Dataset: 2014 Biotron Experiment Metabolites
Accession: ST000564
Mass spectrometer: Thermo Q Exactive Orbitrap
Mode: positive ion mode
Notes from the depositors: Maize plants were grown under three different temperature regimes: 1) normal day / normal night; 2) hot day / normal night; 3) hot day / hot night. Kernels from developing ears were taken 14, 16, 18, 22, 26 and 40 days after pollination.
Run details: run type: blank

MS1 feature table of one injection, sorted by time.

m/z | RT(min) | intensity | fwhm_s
237.1853 | 13.34 | 7.6e4 | 4
214.2168 | 13.35 | 4.0e5 | 18
292.2247 | 13.35 | 6.5e4 | 4
270.2430 | 13.35 | 5.9e4 | 4
113.0462 | 13.35 | 4.4e4 | 90
520.3409 | 13.36 | 1.9e5 | 3
249.2214 | 13.36 | 9.9e4 | 8
354.3112 | 13.36 | 8.0e4 | 10
151.0869 | 13.36 | 6.4e4 | 172
141.0660 | 13.36 | 4.0e4 | 68
334.2350 | 13.36 | 3.1e5 | 8
151.0617 | 13.36 | 4.1e4 | 45
123.0461 | 13.37 | 7.0e4 | 4
81.5211 | 13.37 | 3.8e5 | 3
295.2460 | 13.37 | 4.5e4 | 6
336.2509 | 13.39 | 6.8e4 | 6
112.0397 | 13.39 | 4.3e4 | 6
83.0528 | 13.39 | 1.8e5 | 4
315.2532 | 13.39 | 8.6e4 | 6
335.2385 | 13.39 | 6.8e4 | 7
294.2429 | 13.40 | 2.0e5 | 13
89.5072 | 13.40 | 1.7e5 | 6
297.2423 | 13.40 | 1.3e5 | 7
142.0976 | 13.40 | 6.0e4 | 32
337.2351 | 13.40 | 3.9e4 | 6
83.0713 | 13.40 | 8.6e4 | 2
113.0172 | 13.41 | 5.0e4 | 22
101.0605 | 13.42 | 8.1e4 | 4
215.2201 | 13.42 | 5.9e4 | 18
83.0810 | 13.43 | 2.0e5 | 5
123.0557 | 13.43 | 9.6e4 | 149
83.0408 | 13.43 | 2.1e5 | 16
126.0777 | 13.43 | 1.6e5 | 5
98.0970 | 13.43 | 8.3e4 | 141
89.0716 | 13.43 | 7.0e4 | 38
83.0694 | 13.44 | 1.8e5 | 18
101.0827 | 13.44 | 5.5e4 | 11
405.2609 | 13.44 | 3.9e4 | 4
81.5211 | 13.44 | 3.5e5 | 11
337.2738 | 13.46 | 4.3e4 | 15
